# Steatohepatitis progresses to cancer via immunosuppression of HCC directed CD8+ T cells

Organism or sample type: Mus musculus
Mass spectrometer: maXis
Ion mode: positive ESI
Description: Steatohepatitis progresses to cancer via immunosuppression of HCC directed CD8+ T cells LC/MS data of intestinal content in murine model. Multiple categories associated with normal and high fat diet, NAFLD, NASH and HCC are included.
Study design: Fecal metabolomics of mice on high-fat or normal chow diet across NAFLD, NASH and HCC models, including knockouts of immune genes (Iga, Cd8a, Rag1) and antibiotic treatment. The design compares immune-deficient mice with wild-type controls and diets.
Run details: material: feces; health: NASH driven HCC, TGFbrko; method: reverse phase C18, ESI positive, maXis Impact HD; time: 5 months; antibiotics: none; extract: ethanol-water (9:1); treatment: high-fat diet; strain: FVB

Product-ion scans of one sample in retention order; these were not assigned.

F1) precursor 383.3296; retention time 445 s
Peak m/z: 81.0697; 85.0710; 85.1067; 109.1012; 123.1162; 131.0861; 133.0984; 136.9299; 147.1166; 148.1179; 154.9410; 159.1174; 161.1358; 171.1178; 173.1338; 177.1666; 181.0953; 187.1491; 208.1398; 225.1663; 228.1844; 229.0201; 239.0964; 259.1722; 276.2318; 294.2754; 311.1965; 317.2855; 345.2410; 365.1497; 365.3171; 372.2667; 376.7357; 381.2477; 381.3215; 383.3274
I(rel): 159; 159; 106; 195; 266; 244; 120; 96; 294; 117; 117; 117; 99; 220; 103; 106; 99; 135; 106; 117; 99; 103; 110; 120; 110; 184; 142; 170; 99; 113; 113; 106; 113; 135; 128; 999

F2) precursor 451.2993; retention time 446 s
Peak m/z: 179.0484; 216.0624; 282.2792; 313.2731; 314.2772; 393.2370; 436.2796
I(rel): 82; 39; 118; 999; 140; 46; 194

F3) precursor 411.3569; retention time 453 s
Peak m/z: 81.0713; 84.0821; 85.0864; 99.0857; 104.1052; 112.0758; 113.0931; 130.0856; 131.0905; 147.1117; 150.0544; 159.1137; 184.0708; 186.0858; 189.1235; 190.9573; 213.1197; 222.1570; 261.2181; 262.2200; 267.1396; 268.1432; 276.8184; 277.1581; 291.6918; 348.3341; 373.2715; 374.2759; 377.2425; 391.2765; 391.3285; 394.3027; 395.3011; 396.1954; 409.3309; 411.3524
I(rel): 66; 320; 45; 71; 61; 42; 44; 108; 42; 107; 44; 78; 67; 44; 86; 47; 58; 64; 42; 45; 47; 44; 66; 71; 47; 45; 42; 56; 56; 85; 56; 42; 53; 55; 67; 999

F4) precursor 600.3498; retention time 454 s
Peak m/z: 136.0848; 152.0735; 162.1105; 188.0940; 213.1192; 216.0476; 225.1137; 243.0432; 250.0417; 266.2851; 267.2809; 276.0579; 277.2757; 286.0635; 296.2088; 337.1962; 339.2928; 382.1558; 393.1645; 439.8063; 454.2230; 507.8244; 516.3041; 517.3046; 534.9738; 537.3101; 538.2565; 541.2974; 543.4019; 546.3083; 564.3207; 581.3242; 582.3588; 583.3394; 598.3728; 600.3537
I(rel): 106; 185; 258; 471; 106; 100; 128; 112; 100; 392; 109; 173; 106; 741; 103; 121; 364; 161; 112; 112; 106; 146; 434; 246; 103; 118; 125; 128; 115; 125; 255; 188; 158; 200; 185; 999

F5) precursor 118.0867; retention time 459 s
Peak m/z: 100.0763; 118.0858
I(rel): 103; 999

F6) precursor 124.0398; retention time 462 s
Peak m/z: 106.0293; 124.0388
I(rel): 33; 999

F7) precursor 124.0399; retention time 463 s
Peak m/z: 123.0565; 123.0905; 124.0400; 124.0900; 124.1158
I(rel): 126; 110; 999; 243; 68

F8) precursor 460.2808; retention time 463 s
Peak m/z: 95.0887; 123.0206; 133.0633; 145.9993; 165.0925; 176.9906; 177.0899; 185.0973; 189.0887; 189.1230; 201.1679; 217.0801; 225.1922; 228.9808; 238.0530; 320.2451; 329.1931; 332.2516; 343.2555; 361.2271; 373.2650; 378.2871; 401.2932; 417.2378; 418.2378; 425.3383; 431.2540; 443.3703; 444.3758; 445.3560; 449.2580; 457.2978; 458.2073; 458.2931; 458.3752; 460.2758
I(rel): 44; 54; 41; 81; 90; 114; 62; 88; 47; 60; 54; 44; 51; 81; 47; 64; 45; 53; 45; 54; 44; 43; 64; 438; 115; 60; 121; 43; 44; 45; 92; 70; 51; 90; 51; 999

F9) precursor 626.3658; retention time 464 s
Peak m/z: 81.0713; 83.0842; 126.0560; 136.1066; 137.0961; 145.1044; 165.0688; 188.0931; 206.1047; 215.1081; 220.0309; 229.0503; 234.9808; 275.2061; 286.0674; 289.2195; 292.3043; 298.9921; 440.2587; 464.8094; 475.3456; 521.3065; 534.3198; 535.2393; 542.3257; 543.3455; 587.3804; 590.3599; 592.3423; 608.3475; 609.3356; 609.3614; 610.4064; 619.7327; 623.3455; 626.3667
I(rel): 110; 113; 129; 105; 102; 105; 116; 146; 110; 132; 223; 143; 113; 118; 694; 99; 336; 94; 107; 94; 105; 94; 143; 121; 347; 138; 113; 162; 118; 190; 118; 110; 96; 113; 157; 999

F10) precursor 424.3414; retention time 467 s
Peak m/z: 81.0725; 85.0290; 85.0557; 104.1079; 107.0867; 125.0947; 128.0683; 133.1077; 145.1042; 159.1162; 181.0659; 183.0768; 187.0758; 215.1798; 221.1908; 241.1920; 255.1832; 255.2103; 269.2082; 282.1545; 290.1583; 308.2588; 317.7151; 343.2039; 344.2578; 346.2255; 364.2707; 365.2674; 405.3194; 407.1529; 407.3497; 408.2738; 417.7425; 418.2751; 422.7715; 424.3452
I(rel): 73; 200; 64; 47; 56; 53; 44; 67; 116; 231; 51; 55; 56; 51; 47; 47; 55; 53; 75; 62; 51; 49; 67; 53; 51; 49; 65; 93; 65; 60; 49; 49; 49; 60; 71; 999

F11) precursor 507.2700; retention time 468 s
Peak m/z: 85.0671; 85.1028; 104.1073; 105.1118; 129.0719; 150.0599; 169.1263; 173.1603; 175.1484; 176.9927; 184.0753; 192.0737; 195.0061; 199.0396; 222.1553; 223.0936; 239.1954; 269.0320; 313.2735; 340.1918; 353.2231; 355.7079; 362.1574; 365.3058; 413.2450; 415.2138; 433.2343; 445.2546; 455.2982; 490.3374; 491.3641; 495.7621; 504.2691; 504.3345; 505.3405; 507.2675
I(rel): 33; 19; 27; 21; 21; 20; 20; 22; 26; 150; 61; 23; 159; 33; 31; 19; 20; 31; 171; 20; 20; 19; 19; 78; 26; 56; 43; 30; 19; 47; 27; 24; 38; 61; 55; 999

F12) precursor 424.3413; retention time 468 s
Peak m/z: 85.0299; 109.1051; 113.0583; 129.0723; 136.9354; 145.1027; 155.0884; 175.1521; 180.9764; 184.0652; 197.1051; 199.1494; 228.9783; 238.0733; 241.1933; 255.1782; 273.2187; 283.2278; 284.1240; 291.1648; 308.1289; 338.2554; 340.2258; 344.2115; 351.7117; 364.2769; 379.3354; 381.0086; 382.1722; 404.2947; 407.2133; 408.3327; 419.2932; 422.2505; 422.3182; 424.3374
I(rel): 69; 39; 32; 62; 34; 81; 38; 47; 32; 32; 30; 43; 34; 49; 35; 32; 35; 31; 38; 42; 61; 38; 53; 38; 31; 110; 42; 58; 41; 43; 39; 42; 34; 46; 42; 999

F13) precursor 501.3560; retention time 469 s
Peak m/z: 119.0846; 121.1010; 123.0855; 123.1199; 137.1315; 139.0734; 161.1311; 188.1423; 204.1545; 205.1193; 207.1588; 219.1824; 236.2044; 258.0406; 288.0927; 308.9482; 313.2745; 314.2725; 317.2271; 331.2142; 367.3216; 413.2763; 435.2582; 443.2473; 449.2706; 455.2677; 456.0358; 458.7336; 459.2499; 463.2548; 482.3284; 498.3042; 498.3575; 499.2583; 499.3092; 501.3565
I(rel): 26; 54; 34; 42; 27; 26; 41; 29; 36; 44; 30; 26; 26; 26; 30; 26; 181; 40; 28; 26; 26; 26; 30; 51; 28; 30; 28; 26; 117; 34; 32; 50; 38; 54; 90; 999

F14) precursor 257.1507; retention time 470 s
Peak m/z: 109.9837; 118.9231; 141.1266; 154.9452; 172.9479; 187.1157; 190.9646; 215.1128; 217.0718; 223.1619; 235.1326; 245.1478; 246.9866; 257.1518
I(rel): 149; 133; 100; 195; 54; 120; 104; 145; 62; 91; 100; 104; 66; 999

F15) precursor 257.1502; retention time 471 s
Peak m/z: 101.8679; 125.0953; 149.0955; 154.9458; 159.0146; 190.9584; 195.1727; 223.0466; 238.1302; 257.1489
I(rel): 116; 54; 99; 91; 202; 91; 95; 136; 132; 999

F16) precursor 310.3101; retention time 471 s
Peak m/z: 81.0721; 97.1018; 99.1186; 103.0493; 123.1111; 129.1272; 135.1187; 155.0117; 163.1453; 166.1149; 178.1240; 181.1270; 189.9286; 192.1828; 201.8588; 208.9283; 209.1274; 215.0588; 237.0654; 237.2303; 240.1027; 247.2350; 250.2732; 255.1709; 256.1169; 266.2307; 268.1211; 279.1120; 280.3027; 292.1920; 292.2941; 293.2914; 294.2467; 302.1847; 310.3129
I(rel): 88; 95; 112; 74; 53; 91; 67; 81; 84; 105; 56; 70; 67; 116; 70; 70; 77; 46; 91; 70; 63; 88; 133; 49; 119; 74; 98; 116; 123; 77; 165; 88; 263; 133; 999

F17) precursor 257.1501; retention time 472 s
Peak m/z: 154.9438; 172.9476; 184.0743; 192.0975; 208.1722; 219.1039; 232.1447; 235.0992; 238.1543; 239.1516; 243.1433; 257.1505
I(rel): 80; 66; 94; 122; 49; 122; 118; 77; 146; 59; 129; 999

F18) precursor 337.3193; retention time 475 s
Peak m/z: 123.0930; 123.1173; 124.0970; 137.0405; 138.1200; 151.1497; 156.0725; 165.0894; 169.0251; 174.9854; 207.1788; 212.2278; 224.0009; 235.1808; 237.1796; 238.9652; 245.1915; 278.2839; 285.6957; 290.1451; 290.2769; 291.2401; 295.3090; 298.1340; 302.1960; 303.2047; 317.7419; 318.2117; 318.2486; 319.3105; 320.2426; 320.3172; 321.2459; 335.2179; 335.6589; 337.3182
I(rel): 768; 49; 84; 43; 37; 70; 56; 76; 54; 51; 82; 101; 41; 60; 49; 58; 45; 82; 76; 70; 64; 51; 43; 80; 68; 45; 41; 49; 43; 999; 82; 192; 45; 82; 64; 620

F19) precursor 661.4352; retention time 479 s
Peak m/z: 229.1535; 230.1588; 258.0877; 337.2768; 339.2861; 340.2922; 389.1854; 530.3467; 661.4336
I(rel): 999; 49; 40; 43; 73; 39; 48; 31; 394

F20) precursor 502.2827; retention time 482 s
Peak m/z: 104.1081; 105.0689; 124.0396; 240.0964; 397.2386; 398.2419; 415.2513; 416.2579; 433.2616; 434.2617; 435.2682; 451.2734; 452.2746; 453.2748; 461.2521; 474.2880; 479.2693; 480.2714; 485.3184; 499.3307; 500.3443; 500.4009
I(rel): 38; 34; 52; 34; 143; 57; 236; 49; 533; 128; 35; 999; 314; 41; 38; 37; 622; 64; 53; 67; 47; 143

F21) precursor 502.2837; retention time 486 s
Peak m/z: 85.0293; 124.0400; 125.0321; 161.0629; 327.2916; 397.2411; 398.2415; 415.2552; 416.2582; 433.2621; 434.2705; 435.2787; 451.2718; 452.2759; 453.2782; 455.2616; 474.2822; 479.2644; 480.2700; 486.2997; 499.3269; 500.3356; 500.3918; 500.4243
I(rel): 43; 102; 49; 33; 79; 140; 75; 174; 88; 535; 148; 32; 999; 295; 32; 32; 32; 387; 66; 30; 100; 48; 38; 38

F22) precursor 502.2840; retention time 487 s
Peak m/z: 124.0412; 327.2916; 397.2366; 415.2500; 416.2570; 433.2624; 434.2691; 451.2703; 452.2757; 461.2560; 474.2915; 479.2671; 480.2704; 481.2784; 497.2723; 499.3000; 499.3365; 500.3526; 500.4286
I(rel): 62; 63; 127; 252; 34; 463; 176; 999; 236; 73; 40; 330; 74; 30; 35; 42; 71; 87; 39

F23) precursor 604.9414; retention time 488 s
Peak m/z: 81.0714; 83.0865; 123.1153; 135.1184; 149.1322; 156.0454; 177.1646; 181.1301; 184.0381; 189.1654; 191.1778; 195.1379; 209.1582; 229.1530; 263.1992; 315.1291; 341.2811; 351.1794; 357.2802; 359.2954; 360.2907; 379.2345; 397.2367; 415.2523; 416.2514; 433.2607; 434.2640; 435.2689; 451.2738; 557.4086; 557.9200; 566.9086; 601.4075; 603.3456; 603.3711; 603.4191
I(rel): 119; 389; 135; 120; 181; 81; 65; 88; 73; 72; 76; 147; 110; 101; 68; 143; 151; 92; 162; 999; 155; 66; 435; 772; 164; 839; 282; 116; 165; 220; 150; 174; 78; 116; 126; 82

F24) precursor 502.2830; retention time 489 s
Peak m/z: 124.0400; 265.2518; 327.2928; 339.2890; 397.2388; 398.2513; 415.2512; 416.2594; 433.2620; 434.2687; 451.2730; 452.2778; 453.2760; 461.2512; 479.1973; 479.2668; 480.2708; 484.2888; 499.3351; 500.3973
I(rel): 84; 42; 64; 32; 128; 36; 255; 90; 518; 153; 999; 343; 46; 72; 35; 439; 68; 33; 107; 54

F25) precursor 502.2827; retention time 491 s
Peak m/z: 83.0889; 85.0309; 97.1021; 125.0355; 125.0666; 127.0433; 135.1169; 178.9962; 221.1565; 265.2514; 275.2430; 327.2897; 328.2988; 339.2884; 367.2805; 397.2343; 415.2494; 416.2490; 433.2642; 434.2631; 441.3005; 451.2756; 452.2762; 453.2734; 470.2919; 479.2674; 480.2674; 483.3203; 499.3354; 499.9373; 500.3039; 500.3456
I(rel): 33; 68; 35; 66; 30; 61; 38; 31; 36; 45; 32; 87; 33; 265; 31; 60; 222; 76; 387; 125; 31; 999; 222; 63; 35; 520; 51; 35; 90; 33; 49; 46

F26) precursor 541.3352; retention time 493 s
Peak m/z: 111.1177; 115.0779; 140.0729; 145.0638; 173.1328; 175.0737; 184.1048; 232.0631; 246.9885; 252.0679; 265.0299; 271.1917; 297.2177; 309.2824; 326.0921; 359.2975; 361.7113; 363.1466; 369.1866; 402.3182; 409.3456; 411.2836; 433.2551; 451.2406; 451.2777; 479.2737; 497.7283; 505.3228; 508.3257; 509.3383; 521.2977; 538.4360; 538.5244; 538.8409; 539.4306; 541.3359
I(rel): 13; 15; 15; 17; 13; 15; 15; 19; 13; 15; 18; 13; 13; 24; 15; 15; 15; 16; 13; 15; 13; 14; 13; 19; 15; 21; 14; 14; 13; 13; 13; 21; 20; 15; 113; 999

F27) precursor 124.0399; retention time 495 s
Peak m/z: 84.1125; 124.0393
I(rel): 35; 999

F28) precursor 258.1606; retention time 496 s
Peak m/z: 99.0518; 99.1208; 109.1030; 113.0417; 149.0139; 149.1320; 223.0487; 234.9370; 239.1304; 241.1768; 247.1418; 255.1424; 256.2959
I(rel): 780; 414; 780; 536; 609; 585; 536; 901; 365; 609; 658; 512; 999

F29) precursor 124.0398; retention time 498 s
Peak m/z: 80.0528; 124.0403
I(rel): 93; 999

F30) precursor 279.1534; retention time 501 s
Peak m/z: 87.0448; 95.0858; 98.9725; 109.0640; 111.0832; 114.9568; 121.1034; 131.0017; 131.1039; 136.9267; 147.0251; 149.0105; 149.0260; 150.0138; 172.9521; 191.0277; 198.9917; 203.0268; 205.0447; 209.0360; 213.9166; 221.0932; 226.1900; 228.9769; 229.0608; 233.0370; 233.1302; 234.1445; 235.9114; 243.2066; 261.1099; 267.1492; 269.1507; 279.1512
I(rel): 125; 186; 112; 112; 144; 93; 107; 325; 130; 153; 135; 112; 98; 121; 130; 102; 121; 116; 98; 205; 84; 107; 88; 158; 112; 125; 153; 158; 84; 107; 139; 102; 116; 999

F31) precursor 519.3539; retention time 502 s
Peak m/z: 81.0725; 83.0853; 97.0626; 104.1067; 121.1002; 125.0020; 125.1325; 135.1146; 153.1254; 181.2036; 183.8558; 184.0722; 195.0005; 247.2382; 265.2491; 266.2516; 283.2601; 307.1812; 330.1885; 339.2881; 340.3035; 357.2973; 358.3055; 391.2852; 429.2772; 477.2332; 480.2809; 501.3362; 501.4032; 506.3627; 509.4893; 515.3918; 516.3556; 517.2915; 517.3462; 517.3862
I(rel): 48; 42; 39; 230; 68; 136; 39; 45; 47; 44; 37; 999; 70; 173; 357; 95; 190; 53; 42; 338; 60; 550; 148; 39; 39; 38; 58; 189; 51; 84; 41; 45; 57; 935; 155; 118

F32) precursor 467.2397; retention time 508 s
Peak m/z: 95.0878; 99.0844; 107.0516; 141.0692; 149.0963; 155.0081; 155.0872; 173.0192; 181.0982; 191.1504; 193.1458; 195.1330; 205.1593; 229.0457; 239.2017; 243.1634; 244.0680; 269.1410; 273.1804; 299.1974; 299.2726; 384.3460; 395.2618; 411.2232; 411.3667; 421.2718; 429.3674; 446.3289; 447.2466; 447.3353; 448.3637; 449.3589; 450.3635; 464.3074; 465.3128; 467.2397
I(rel): 31; 20; 18; 21; 72; 108; 17; 27; 16; 23; 18; 18; 20; 89; 22; 20; 18; 27; 18; 19; 17; 24; 41; 17; 33; 16; 32; 23; 16; 30; 30; 29; 17; 22; 41; 999

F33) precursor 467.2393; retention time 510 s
Peak m/z: 98.9850; 143.0803; 147.1224; 149.0956; 155.0108; 163.1448; 173.0233; 177.1102; 180.1682; 183.1125; 187.1541; 229.0478; 257.1458; 278.1730; 288.1763; 323.2590; 327.6794; 339.7023; 357.2293; 360.2402; 371.7683; 373.2978; 397.2291; 424.2488; 425.3050; 426.3163; 431.2710; 432.2683; 447.3528; 448.3572; 450.3382; 464.3089; 464.3580; 465.2952; 465.3427; 467.2390
I(rel): 43; 27; 29; 129; 106; 38; 29; 45; 27; 33; 29; 72; 31; 44; 39; 46; 27; 29; 30; 30; 28; 29; 32; 30; 44; 29; 48; 27; 35; 40; 85; 30; 37; 45; 41; 999

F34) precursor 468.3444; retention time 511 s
Peak m/z: 75.0462; 84.0821; 95.0552; 95.0905; 98.9862; 122.1043; 124.0154; 153.1250; 155.0080; 173.0228; 175.1086; 187.1117; 229.0470; 234.1164; 243.1454; 249.2547; 259.3220; 283.1647; 291.1720; 294.3160; 295.3177; 298.1365; 324.2180; 327.3231; 331.1929; 369.1302; 395.2712; 419.8669; 425.1772; 425.3003; 441.5280; 449.2977; 450.3275; 454.3127; 466.3236; 468.3421
I(rel): 45; 45; 46; 76; 62; 53; 48; 41; 226; 61; 46; 58; 65; 45; 45; 42; 53; 79; 73; 124; 106; 48; 54; 110; 45; 53; 44; 45; 44; 405; 54; 44; 181; 45; 284; 999

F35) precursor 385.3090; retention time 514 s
Peak m/z: 81.0732; 95.0869; 109.1034; 113.1315; 121.0980; 135.1196; 137.0929; 145.1009; 147.1161; 149.1288; 157.1010; 163.1440; 175.1461; 201.1609; 203.1729; 229.1962; 235.2056; 241.1113; 243.1400; 243.2139; 256.1600; 261.1829; 261.2254; 277.2104; 282.2915; 296.6875; 328.2210; 338.3482; 339.2203; 339.2669; 346.2426; 353.1342; 358.2392; 363.2511; 367.3318; 385.3059
I(rel): 85; 69; 45; 45; 100; 85; 93; 59; 144; 83; 73; 80; 66; 93; 83; 93; 55; 48; 62; 54; 106; 47; 57; 71; 81; 61; 48; 81; 159; 66; 57; 61; 48; 59; 71; 999

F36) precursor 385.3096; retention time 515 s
Peak m/z: 93.0714; 95.0823; 101.0606; 111.1157; 119.0866; 133.1034; 134.1084; 137.1344; 147.1156; 149.1321; 151.1211; 165.1210; 183.1176; 187.1405; 189.1643; 199.1495; 203.0023; 215.1841; 230.2058; 236.1582; 243.2053; 249.2342; 275.2022; 291.2177; 296.2593; 296.6838; 297.2623; 339.2229; 339.2549; 339.2784; 340.2241; 342.2101; 352.7326; 366.2291; 368.3480; 385.3058
I(rel): 55; 57; 47; 66; 53; 53; 67; 67; 129; 148; 51; 60; 51; 55; 122; 91; 57; 49; 57; 55; 55; 109; 67; 58; 55; 58; 58; 140; 109; 109; 51; 64; 60; 66; 64; 999

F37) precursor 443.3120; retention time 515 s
Peak m/z: 85.0273; 99.0802; 133.1007; 137.1327; 140.0646; 149.0946; 161.1323; 163.0142; 165.0869; 171.1100; 175.1037; 177.1565; 197.0767; 199.0683; 217.1280; 217.1567; 245.1879; 249.1856; 251.2022; 266.0919; 283.2478; 285.1656; 303.1666; 339.2211; 347.2600; 382.3421; 384.7320; 402.2063; 405.3445; 423.2454; 440.3666; 441.1146; 441.2321; 441.2999; 441.3839; 443.3103
I(rel): 78; 50; 104; 81; 50; 100; 59; 61; 78; 67; 68; 52; 74; 52; 63; 91; 54; 81; 126; 57; 55; 61; 72; 107; 55; 59; 91; 59; 52; 61; 96; 57; 61; 52; 113; 999

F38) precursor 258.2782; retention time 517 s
Peak m/z: 85.0984; 112.0260; 131.0039; 135.1184; 149.0195; 150.0184; 167.0584; 197.1009; 199.1342; 208.1386; 223.0510; 236.1530; 245.1465; 258.2785
I(rel): 62; 59; 103; 73; 70; 53; 76; 67; 155; 103; 155; 340; 44; 999

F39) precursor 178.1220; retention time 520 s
Peak m/z: 110.0648; 119.0363; 119.0494; 150.0112; 178.1211
I(rel): 76; 89; 126; 79; 999

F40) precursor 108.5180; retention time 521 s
Peak m/z: 86.0072; 87.0064; 92.0034; 96.0118; 100.9471
I(rel): 187; 999; 136; 91; 176
